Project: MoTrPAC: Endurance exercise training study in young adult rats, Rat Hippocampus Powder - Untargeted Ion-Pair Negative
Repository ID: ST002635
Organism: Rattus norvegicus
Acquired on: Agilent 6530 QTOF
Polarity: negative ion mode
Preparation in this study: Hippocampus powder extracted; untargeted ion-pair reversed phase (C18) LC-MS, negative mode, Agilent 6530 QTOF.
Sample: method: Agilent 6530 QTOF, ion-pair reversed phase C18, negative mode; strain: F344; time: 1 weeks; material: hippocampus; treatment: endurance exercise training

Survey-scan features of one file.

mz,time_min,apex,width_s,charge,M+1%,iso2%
195.811,6.37,2.2e3,7,-,-,-
199.805,6.37,1.6e3,5,-,-,-
1011.029,6.42,3.4e3,17,-,-,-
489.042,6.49,1.5e3,13,-,-,-
1012.030,6.49,1.0e3,9,-,-,-
406.317,6.52,1.7e3,12,-,-,-
370.224,6.52,1.0e3,6,-,-,-
525.071,6.55,1.5e3,9,-,-,-
579.072,6.55,1.4e3,11,-,-,-
531.061,6.55,1.3e3,8,-,-,-
425.065,6.55,9.8e2,9,-,-,-
549.063,6.57,2.1e3,9,-,-,-
419.049,6.59,2.3e3,10,-,-,-
358.949,6.59,1.3e3,9,-,-,-
89.025,6.60,3.5e3,14,-,-,-
201.038,6.62,1.5e3,8,-,-,-
1040.038,6.62,1.4e3,48,-,-,-
116.929,6.62,1.4e3,7,-,-,-
499.012,6.62,1.1e3,9,-,-,-
541.035,6.64,1.7e3,12,-,-,-
907.043,6.67,1.7e3,6,-,-,-
744.988,6.67,1.5e3,9,-,-,-
550.995,6.67,1.3e3,11,-,-,-
864.948,6.67,9.9e2,8,-,-,-
453.019,6.69,3.4e3,7,-,-,-
713.047,6.69,2.2e3,6,-,-,-
938.983,6.69,1.7e3,9,-,-,-
834.994,6.69,1.6e3,8,-,-,-
1126.965,6.69,1.4e3,6,-,-,-
932.970,6.69,1.3e3,7,-,-,-
1052.957,6.69,1.0e3,8,-,-,-
819.027,6.70,4.1e3,7,1,21,-
917.003,6.70,2.3e3,6,-,-,-
885.061,6.70,1.8e3,5,-,-,-
841.011,6.70,1.6e3,6,-,-,-
776.933,6.70,1.1e3,9,-,-,-
1052.944,6.70,1.1e3,12,-,-,-
813.013,6.70,1.1e3,7,-,-,-
268.981,6.70,1.1e3,5,-,-,-
380.985,6.70,1.0e3,7,-,-,-
1188.973,6.70,1.0e3,8,-,-,-
437.056,6.70,1.0e3,5,-,-,-
641.001,6.70,9.9e2,6,-,-,-
797.046,6.72,4.8e3,6,1,25,-
462.979,6.72,4.8e3,8,-,-,-
991.042,6.72,4.6e3,6,1,20,-
634.993,6.72,3.8e3,7,-,-,-
918.993,6.72,3.7e3,6,-,-,-
1091.004,6.72,3.6e3,6,1,106,40
78.960,6.72,3.6e3,10,-,-,-
552.984,6.72,3.3e3,8,-,-,-
746.979,6.72,3.1e3,8,-,-,-
1016.967,6.72,3.1e3,7,1,46,-
897.009,6.72,2.9e3,5,-,-,-
1185.036,6.72,2.4e3,7,-,-,-
1075.039,6.72,2.2e3,5,-,-,-
1194.994,6.72,2.1e3,6,1,43,-
940.975,6.72,2.1e3,8,-,-,-
1013.022,6.72,2.0e3,7,-,-,-
1179.021,6.72,2.0e3,6,-,-,-
1007.004,6.72,1.9e3,6,-,-,-
822.971,6.72,1.9e3,7,-,-,-
477.015,6.72,1.8e3,8,-,-,-
1110.996,6.72,1.5e3,7,-,-,-
1037.934,6.72,1.5e3,16,-,-,-
650.958,6.72,1.5e3,8,-,-,-
1069.019,6.72,1.4e3,4,-,-,-
1104.981,6.72,1.3e3,7,-,-,-
985.025,6.72,1.3e3,7,-,-,-
570.954,6.72,1.3e3,6,-,-,-
830.991,6.72,1.3e3,5,-,-,-
666.057,6.72,1.2e3,6,-,-,-
723.008,6.72,1.0e3,7,-,-,-
534.186,6.72,9.9e2,6,-,-,-
960.959,6.72,9.9e2,5,-,-,-
828.988,6.74,4.2e3,8,-,-,-
472.063,6.74,4.1e3,6,-,-,-
724.997,6.74,4.0e3,6,1,17,-
1112.988,6.74,3.6e3,6,-,-,-
1022.984,6.74,3.5e3,7,1,36,-
440.991,6.74,2.7e3,7,-,-,-
1038.950,6.74,2.4e3,6,-,-,-
1119.001,6.74,1.9e3,6,-,-,-
647.014,6.74,1.9e3,9,-,-,-
96.970,6.74,1.7e3,7,-,-,-
574.965,6.74,1.6e3,7,-,-,-
1001.001,6.74,1.4e3,6,-,-,-
401.025,6.74,1.3e3,7,-,-,-
948.952,6.74,1.3e3,6,-,-,-
1120.956,6.74,1.2e3,6,-,-,-
994.984,6.74,1.1e3,10,-,-,-
1130.958,6.74,1.1e3,6,-,-,-
1163.053,6.74,1.1e3,5,-,-,-
492.983,6.74,1.1e3,6,-,-,-
1158.910,6.74,1.1e3,8,-,-,-
398.940,6.74,9.9e2,8,-,-,-
925.007,6.75,4.5e3,7,-,-,-
656.975,6.75,4.2e3,8,1,18,-
752.994,6.75,3.0e3,8,-,-,-
844.957,6.75,2.2e3,7,1,24,-
484.958,6.75,2.1e3,8,-,-,-
1134.977,6.75,1.8e3,8,-,-,-
1136.928,6.75,1.6e3,7,-,-,-
1044.965,6.75,1.5e3,8,-,-,-
742.967,6.75,1.3e3,6,-,-,-
570.282,6.75,1.3e3,7,-,-,-
768.961,6.75,1.2e3,7,-,-,-
694.922,6.75,1.0e3,7,-,-,-
850.971,6.77,3.7e3,8,-,-,-
386.984,6.77,2.4e3,8,-,-,-
946.988,6.77,2.2e3,6,-,-,-
678.957,6.77,1.8e3,9,-,-,-
1060.930,6.77,1.7e3,4,-,-,-
1051.948,6.77,1.6e3,16,-,-,-
754.955,6.77,1.1e3,9,-,-,-
866.938,6.79,1.9e3,9,-,-,-
872.954,6.79,1.8e3,5,-,-,-
485.016,6.79,1.2e3,5,-,-,-
1034.999,6.79,1.1e3,9,-,-,-
389.097,6.80,2.1e3,5,-,-,-
845.102,6.82,5.0e3,6,1,33,-
1023.132,6.82,4.9e3,3,-,-,-
866.081,6.82,4.8e3,4,-,-,-
516.041,6.82,4.7e3,4,-,-,-
1174.173,6.82,4.6e3,9,1,48,40
522.054,6.82,4.3e3,5,-,-,-
1017.119,6.82,4.3e3,3,-,-,-
844.097,6.82,4.2e3,5,-,-,-
1099.128,6.82,4.0e3,6,1,43,-
588.089,6.82,3.6e3,5,-,-,-
1173.163,6.82,3.5e3,4,-,-,-
1039.099,6.82,3.1e3,3,-,-,-
760.101,6.82,3.1e3,4,-,-,-
318.077,6.82,2.8e3,5,-,-,-
1196.152,6.82,2.8e3,6,-,-,-
851.119,6.82,2.5e3,4,-,-,-
943.082,6.82,2.5e3,4,-,-,-
949.096,6.82,2.2e3,4,-,-,-
534.010,6.82,1.8e3,7,-,-,-
770.062,6.82,1.8e3,6,-,-,-
324.088,6.82,1.7e3,10,-,-,-
178.885,6.82,1.1e3,14,-,-,-
1158.201,6.84,4.9e3,4,1,42,-
755.101,6.84,3.9e3,14,-,-,-
841.094,6.84,3.7e3,6,-,-,-
995.134,6.84,3.6e3,4,1,53,-
895.172,6.84,3.5e3,4,-,-,-
986.188,6.84,3.5e3,5,1,52,-
1130.203,6.84,3.2e3,5,1,61,-
921.098,6.84,2.5e3,5,-,-,-
1059.178,6.84,2.1e3,13,-,-,-
1192.140,6.84,2.0e3,8,-,-,-
1172.163,6.84,2.0e3,8,-,-,-
771.065,6.84,1.9e3,5,-,-,-
843.091,6.84,1.8e3,8,-,-,-
1056.176,6.84,1.8e3,10,-,-,-
580.122,6.84,1.6e3,6,-,-,-
1148.178,6.84,1.6e3,7,-,-,-
679.105,6.84,1.4e3,15,-,-,-
350.040,6.84,1.1e3,8,-,-,-
476.075,6.85,4.7e3,13,-,-,-
1114.238,6.85,4.4e3,6,1,46,35
905.131,6.85,3.5e3,7,1,40,-
749.088,6.85,3.5e3,11,1,35,-
1040.201,6.85,3.0e3,9,1,49,-
1170.163,6.85,3.0e3,6,-,-,-
1182.768,6.85,2.4e3,4,-,-,-
288.067,6.85,2.3e3,10,-,-,-
325.990,6.85,2.2e3,12,-,-,-
1189.755,6.85,1.9e3,6,2,94,-
666.074,6.85,1.8e3,10,-,-,-
735.059,6.85,1.8e3,7,-,-,-
691.063,6.85,1.8e3,13,-,-,-
1179.266,6.85,1.6e3,7,2,73,-
1103.749,6.85,1.4e3,5,-,-,-
962.185,6.85,1.4e3,6,-,-,-
1020.128,6.85,1.4e3,9,-,-,-
1144.754,6.85,1.3e3,5,-,-,-
1096.264,6.85,1.3e3,5,-,-,-
1038.197,6.85,1.2e3,11,-,-,-
1097.120,6.85,1.0e3,12,-,-,-
998.146,6.87,4.7e3,8,1,56,68
1159.791,6.87,3.5e3,5,2,83,-
1170.783,6.87,3.3e3,6,2,95,-
143.047,6.87,2.5e3,10,-,-,-
920.244,6.87,2.4e3,5,-,-,-
1084.773,6.87,2.3e3,5,2,109,-
1133.759,6.87,1.8e3,5,2,150,-
741.040,6.87,1.5e3,8,-,-,-
667.080,6.87,1.5e3,8,-,-,-
1092.251,6.87,1.4e3,6,2,73,-
1086.274,6.87,1.4e3,4,-,-,-
611.143,6.87,1.3e3,9,-,-,-
740.037,6.87,1.3e3,7,-,-,-
1096.130,6.87,1.2e3,11,-,-,-
738.042,6.87,1.0e3,6,-,-,-
1073.786,6.89,2.9e3,6,2,108,-
1122.769,6.89,2.7e3,5,2,77,-
1140.772,6.89,2.4e3,6,2,73,-
254.079,6.89,2.0e3,8,-,-,-
